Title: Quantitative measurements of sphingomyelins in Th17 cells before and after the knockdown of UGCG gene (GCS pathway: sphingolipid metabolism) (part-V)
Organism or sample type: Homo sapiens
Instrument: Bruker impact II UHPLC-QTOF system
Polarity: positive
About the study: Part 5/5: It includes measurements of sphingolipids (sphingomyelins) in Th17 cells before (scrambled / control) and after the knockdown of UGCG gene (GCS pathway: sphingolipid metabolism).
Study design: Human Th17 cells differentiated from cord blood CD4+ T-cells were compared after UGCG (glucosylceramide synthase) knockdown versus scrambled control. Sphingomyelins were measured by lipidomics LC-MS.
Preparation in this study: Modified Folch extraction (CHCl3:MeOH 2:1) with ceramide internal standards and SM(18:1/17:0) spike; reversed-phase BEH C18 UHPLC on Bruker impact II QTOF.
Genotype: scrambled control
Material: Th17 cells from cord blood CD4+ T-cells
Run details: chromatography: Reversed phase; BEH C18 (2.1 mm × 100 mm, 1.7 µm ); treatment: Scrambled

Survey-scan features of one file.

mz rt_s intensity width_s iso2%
834.537 395 2.9e3 10 -
792.666 395 1.7e3 5 -
439.377 395 1.5e3 13 -
642.560 395 1.5e3 3 -
880.483 395 1.3e3 3 -
643.406 395 1.0e3 3 -
610.536 396 9.3e3 7 -
746.503 396 9.2e3 4 15
657.482 396 9.2e3 6 21
740.495 396 6.8e3 4 25
561.520 396 6.3e3 4 -
764.460 396 6.0e3 4 50
641.507 396 5.0e3 6 -
636.552 396 4.7e3 7 -
462.294 396 3.8e3 5 -
686.436 396 2.9e3 6 38
754.533 396 2.6e3 3 -
823.473 396 2.6e3 5 -
786.442 396 2.5e3 5 -
762.477 396 2.4e3 5 -
810.676 396 2.1e3 5 -
858.503 396 1.9e3 4 74
681.447 396 1.7e3 6 -
882.477 396 1.6e3 4 -
950.736 396 1.5e3 3 -
845.455 396 1.3e3 4 -
831.440 396 1.3e3 3 -
809.456 396 1.2e3 4 -
662.438 396 1.1e3 3 -
898.454 396 1.1e3 3 -
896.456 396 1.1e3 3 -
855.624 396 1.1e3 7 -
231.890 396 9.5e2 7 -
615.491 396 1.1e4 8 12
696.646 396 5.9e3 5 -
802.416 396 2.4e3 4 60
339.286 396 1.9e3 8 -
700.567 396 1.3e3 12 -
826.381 396 1.2e3 4 -
828.381 396 1.1e3 4 -
492.399 396 1.0e3 4 -
674.554 396 9.9e2 6 -
652.547 397 6.1e3 7 14
655.427 397 2.4e3 12 56
535.505 397 1.3e3 3 -
697.442 397 1.3e3 6 -
714.480 397 1.2e3 3 -
335.043 397 1.0e3 6 -
470.417 397 9.8e2 17 -
673.476 397 6.5e3 6 24
698.505 397 6.0e3 4 -
699.499 397 3.0e3 11 -
778.569 397 2.9e3 5 -
496.228 397 1.4e3 14 -
833.611 397 1.1e3 5 -
833.237 397 9.6e2 5 -
972.580 397 9.6e2 7 -
876.547 398 4.5e3 8 -
966.308 398 2.7e3 4 83
904.596 398 1.6e3 7 -
668.524 398 1.5e3 4 -
569.497 398 9.7e2 10 -
750.536 398 6.4e3 8 -
666.503 398 4.4e3 38 -
683.497 398 4.1e3 5 -
237.909 398 1.1e3 15 -
798.632 399 8.3e3 8 17
970.710 399 2.4e3 5 -
524.536 399 2.0e3 4 -
256.261 399 1.7e3 154 -
862.622 399 1.5e3 6 -
944.696 399 1.4e3 5 -
952.700 399 1.3e3 3 -
711.528 399 1.3e3 4 -
759.606 399 1.2e3 8 -
630.548 399 1.1e3 3 -
836.608 399 9.4e3 8 -
792.547 399 5.6e3 5 -
790.472 399 1.9e3 8 -
610.421 399 1.5e3 3 -
789.031 399 1.0e3 4 -
531.474 400 9.2e3 4 -
734.600 400 8.7e3 9 15
786.303 400 4.1e3 5 80
822.597 400 2.5e3 5 -
950.428 400 2.4e3 5 42
909.545 400 2.2e3 5 77
590.547 400 2.0e3 5 -
603.379 400 1.6e3 7 -
600.552 400 1.6e3 4 -
897.530 400 1.3e3 3 -
707.500 400 1.3e3 3 -
790.299 400 1.2e3 3 -
908.707 400 1.2e3 4 -
978.515 400 1.1e3 4 -
684.572 400 1.0e3 11 -
790.087 400 1.0e3 6 -
946.566 400 1.1e4 5 16
962.539 400 5.3e3 6 26
918.519 400 5.1e3 5 -
934.493 400 2.9e3 5 -
574.537 400 2.9e3 4 -
788.825 400 2.2e3 4 -
958.458 400 1.9e3 5 94
558.484 400 1.8e3 5 -
948.429 400 1.7e3 5 -
788.974 400 1.6e3 3 -
924.464 400 1.4e3 5 -
926.462 400 1.2e3 4 -
789.091 400 9.8e2 4 -
894.554 401 4.6e3 5 36
671.460 401 3.2e3 5 -
789.448 401 2.3e3 11 -
811.098 401 2.2e3 3 -
733.594 401 2.2e3 5 -
798.088 401 2.2e3 3 -
883.530 401 1.5e3 3 -
842.575 401 1.2e3 20 -
892.594 401 1.0e3 3 -
790.768 401 1.0e3 8 -
853.579 401 5.8e3 8 18
936.523 401 4.7e3 4 24
908.485 401 2.8e3 5 -
700.520 401 2.6e3 4 -
655.491 401 2.1e3 4 -
910.484 401 1.9e3 5 -
882.569 401 1.9e3 4 55
892.670 401 1.4e3 15 -
932.443 401 1.3e3 4 -
988.546 401 1.2e3 3 -
763.429 401 1.1e3 6 -
762.805 401 1.1e3 2 -
920.550 402 7.3e3 4 17
776.551 402 5.6e3 5 -
866.658 402 4.1e3 9 -
892.504 402 3.9e3 4 47
868.540 402 3.3e3 4 36
473.395 402 1.2e3 3 -
885.529 402 1.2e3 4 -
733.503 402 1.0e3 18 -
918.682 402 1.8e3 5 -
289.020 402 1.1e3 32 -
934.442 402 1.0e3 3 -
628.370 403 1.0e4 6 12
849.619 403 4.5e3 8 -
873.584 403 4.2e3 4 53
807.629 403 3.3e3 7 -
639.471 403 3.0e3 9 -
623.497 403 2.2e3 9 -
824.646 403 1.9e3 10 -
537.485 403 1.2e3 8 -
881.752 403 1.0e3 3 -
760.616 403 3.4e3 2 -
955.729 403 3.0e3 4 -
939.755 403 2.0e3 4 -
901.633 403 1.2e3 3 -
816.490 403 1.2e3 5 -
690.537 404 1.1e3 5 -
708.508 404 1.1e3 15 -
360.359 404 1.1e3 7 -
291.016 404 1.1e3 20 -
847.569 404 1.0e3 6 -
752.636 404 9.9e2 2 -
838.683 404 2.9e3 7 -
705.505 404 1.8e3 14 -
929.714 404 1.2e3 3 -
700.498 404 1.0e3 2 -
623.444 405 1.2e3 7 -
633.577 405 8.0e3 7 13
529.458 405 2.4e3 6 -
758.532 405 2.3e3 33 -
430.240 405 2.1e3 65 -
566.547 405 1.9e3 4 -
567.412 405 1.4e3 5 -
689.526 405 1.0e3 14 -
783.596 405 9.7e2 2 -
548.537 406 5.1e3 4 -
837.679 406 4.5e3 7 -
604.502 406 3.3e3 5 -
635.457 406 1.9e3 8 -
619.467 406 1.8e3 6 -
799.244 406 1.8e3 3 66
588.529 406 4.0e3 4 -
659.593 406 3.0e3 6 -
737.542 406 1.8e3 38 -
614.532 406 1.4e3 5 -
751.526 406 1.0e3 11 -
603.493 406 1.0e3 4 -
716.553 407 5.2e3 8 -
593.448 407 2.6e3 3 -
725.552 407 1.7e3 7 -
808.660 407 1.5e3 4 -
577.476 407 1.3e3 6 -
666.575 407 1.3e3 5 -
743.278 407 1.3e3 3 -
306.226 407 1.1e3 11 -
608.466 407 1.0e3 5 -
371.257 407 1.0e3 13 -
760.510 407 1.0e3 9 -
672.521 407 9.6e2 16 -
